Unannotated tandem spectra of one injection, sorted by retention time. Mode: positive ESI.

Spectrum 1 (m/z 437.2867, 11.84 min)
146.069 ... 73
151.036 ... 61
173.087 ... 59
231.023 ... 59
286.312 ... 61
305.116 ... 61
330.148 ... 57
434.286 ... 88
434.769 ... 73
435.219 ... 100

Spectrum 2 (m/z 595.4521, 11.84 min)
92.118 ... 43
158.965 ... 43
184.886 ... 43
226.251 ... 49
226.953 ... 100
362.929 ... 43
525.299 ... 80
527.301 ... 45
592.412 ... 60
592.627 ... 46

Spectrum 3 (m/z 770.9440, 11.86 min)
158.965 ... 58
226.950 ... 100
362.925 ... 33
430.913 ... 50
469.931 ... 20
498.902 ... 73
566.893 ... 59
634.874 ... 53
635.878 ... 17
767.561 ... 18

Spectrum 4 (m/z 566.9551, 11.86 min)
158.963 ... 60
226.950 ... 100
294.939 ... 28
362.924 ... 62
430.913 ... 71
468.300 ... 12
522.557 ... 25
523.556 ... 15
563.346 ... 14
565.325 ... 15

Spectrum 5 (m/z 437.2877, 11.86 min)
129.989 ... 89
149.027 ... 100
226.949 ... 68
279.144 ... 61
286.311 ... 71
353.280 ... 67
388.852 ... 71
391.289 ... 61
434.306 ... 63
435.213 ... 79

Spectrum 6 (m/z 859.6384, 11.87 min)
147.119 ... 49
158.970 ... 51
159.975 ... 48
226.949 ... 68
241.079 ... 55
252.877 ... 73
441.291 ... 100
498.911 ... 74
855.582 ... 46
857.532 ... 75

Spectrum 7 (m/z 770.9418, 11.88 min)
158.968 ... 10
226.950 ... 100
242.925 ... 9
265.963 ... 10
294.948 ... 11
362.933 ... 24
498.902 ... 23
634.877 ... 27
702.859 ... 13
703.861 ... 9

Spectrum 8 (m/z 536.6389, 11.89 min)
122.097 ... 63
129.988 ... 46
232.983 ... 47
254.278 ... 44
265.970 ... 53
284.290 ... 68
453.190 ... 53
469.309 ... 57
469.809 ... 44
534.565 ... 100

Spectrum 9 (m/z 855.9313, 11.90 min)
158.965 ... 53
226.948 ... 100
231.092 ... 46
265.966 ... 51
362.924 ... 46
441.300 ... 59
566.893 ... 51
634.866 ... 40
702.871 ... 42
853.526 ... 43

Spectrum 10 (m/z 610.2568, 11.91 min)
221.082 ... 28
239.093 ... 24
266.998 ... 32
281.053 ... 27
282.316 ... 27
355.072 ... 100
356.074 ... 26
357.067 ... 24
577.127 ... 25
608.671 ... 58

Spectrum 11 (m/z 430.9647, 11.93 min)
127.148 ... 5
158.962 ... 28
177.110 ... 5
226.951 ... 100
227.957 ... 7
246.108 ... 5
415.254 ... 11
428.281 ... 5
429.244 ... 5
429.311 ... 19

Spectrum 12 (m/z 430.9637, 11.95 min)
84.004 ... 5
158.962 ... 21
226.950 ... 100
227.953 ... 8
228.959 ... 5
303.082 ... 5
343.175 ... 6
428.724 ... 5
429.257 ... 6
429.316 ... 16

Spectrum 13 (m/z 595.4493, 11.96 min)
226.952 ... 52
310.303 ... 23
474.961 ... 24
525.287 ... 100
538.577 ... 34
539.583 ... 29
554.462 ... 29
554.539 ... 37
593.406 ... 38
595.441 ... 49

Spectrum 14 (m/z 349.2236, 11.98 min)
158.960 ... 83
183.175 ... 63
216.927 ... 70
226.955 ... 57
266.323 ... 68
279.145 ... 64
332.256 ... 57
346.142 ... 60
347.125 ... 100
347.168 ... 74

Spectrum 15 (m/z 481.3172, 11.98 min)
210.129 ... 56
242.287 ... 48
255.308 ... 54
268.725 ... 47
311.179 ... 53
409.256 ... 48
411.226 ... 46
413.162 ... 52
441.293 ... 100
479.254 ... 56

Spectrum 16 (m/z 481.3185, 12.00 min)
209.048 ... 42
255.928 ... 36
287.144 ... 38
350.262 ... 39
361.996 ... 45
380.207 ... 41
441.295 ... 100
442.301 ... 96
474.323 ... 43
478.358 ... 49

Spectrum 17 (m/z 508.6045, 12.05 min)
102.091 ... 23
171.057 ... 30
188.196 ... 22
243.122 ... 27
256.261 ... 100
256.294 ... 28
257.268 ... 47
258.142 ... 24
284.294 ... 83
438.233 ... 25

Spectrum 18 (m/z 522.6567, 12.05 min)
256.259 ... 64
321.863 ... 59
355.236 ... 96
368.384 ... 65
386.146 ... 67
437.219 ... 69
474.886 ... 63
488.771 ... 60
520.512 ... 73
520.579 ... 100

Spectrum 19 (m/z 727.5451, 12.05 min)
199.091 ... 53
209.042 ... 61
226.952 ... 82
377.155 ... 52
467.470 ... 52
510.277 ... 56
595.866 ... 60
685.442 ... 100
686.433 ... 63
725.451 ... 65

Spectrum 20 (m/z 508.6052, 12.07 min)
89.913 ... 28
129.986 ... 34
226.962 ... 29
254.279 ... 31
256.263 ... 100
284.291 ... 61
304.973 ... 43
437.234 ... 36
439.239 ... 42
441.293 ... 36

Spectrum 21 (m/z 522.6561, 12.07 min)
182.892 ... 54
184.887 ... 57
216.921 ... 100
269.172 ... 57
270.315 ... 91
337.126 ... 57
362.928 ... 54
488.816 ... 67
490.330 ... 63
520.818 ... 54

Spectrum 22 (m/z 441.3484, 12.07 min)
209.112 ... 55
260.883 ... 56
275.123 ... 53
438.002 ... 49
438.239 ... 92
438.501 ... 97
439.238 ... 96
439.280 ... 54
439.329 ... 52
439.503 ... 100

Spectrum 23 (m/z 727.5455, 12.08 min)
252.874 ... 100
277.180 ... 71
355.296 ... 75
378.897 ... 61
642.348 ... 66
657.362 ... 84
657.444 ... 61
685.428 ... 83
686.451 ... 94
723.530 ... 94

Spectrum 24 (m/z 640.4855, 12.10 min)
158.960 ... 59
235.181 ... 57
243.133 ... 74
287.140 ... 54
303.966 ... 55
409.179 ... 56
440.947 ... 100
536.580 ... 59
638.553 ... 80
638.983 ... 55

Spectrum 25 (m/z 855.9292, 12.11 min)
95.090 ... 33
158.958 ... 44
200.950 ... 35
226.952 ... 100
301.207 ... 37
370.316 ... 34
494.570 ... 40
582.860 ... 35
702.903 ... 36
853.222 ... 37

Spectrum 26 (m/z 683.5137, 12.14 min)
117.024 ... 40
158.963 ... 100
171.063 ... 42
250.116 ... 41
295.194 ... 38
362.919 ... 39
469.917 ... 40
613.338 ... 84
635.336 ... 39
681.401 ... 40

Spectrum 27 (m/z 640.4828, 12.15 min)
130.159 ... 67
136.111 ... 69
158.963 ... 53
226.949 ... 100
265.961 ... 59
284.858 ... 45
555.269 ... 48
569.322 ... 64
637.367 ... 49
637.525 ... 42

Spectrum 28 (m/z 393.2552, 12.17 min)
91.001 ... 52
123.010 ... 50
158.998 ... 100
172.208 ... 59
181.140 ... 47
227.002 ... 50
327.281 ... 51
370.952 ... 45
390.337 ... 45
391.282 ... 76

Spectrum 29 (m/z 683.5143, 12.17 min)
133.109 ... 44
176.983 ... 39
189.141 ... 39
227.006 ... 100
257.156 ... 37
429.180 ... 43
614.491 ... 87
665.160 ... 41
680.660 ... 40
681.711 ... 48

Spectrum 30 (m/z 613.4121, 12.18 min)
108.122 ... 67
159.016 ... 67
273.199 ... 52
498.382 ... 65
548.450 ... 58
610.549 ... 77
610.660 ... 53
611.460 ... 82
611.536 ... 77
611.714 ... 100

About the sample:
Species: Cyanobacteria
Mass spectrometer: maXis
Preparation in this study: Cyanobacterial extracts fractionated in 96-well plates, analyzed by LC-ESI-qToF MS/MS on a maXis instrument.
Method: LC-ESI-qToF MS/MS, maXis
Data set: Cyanobacteria
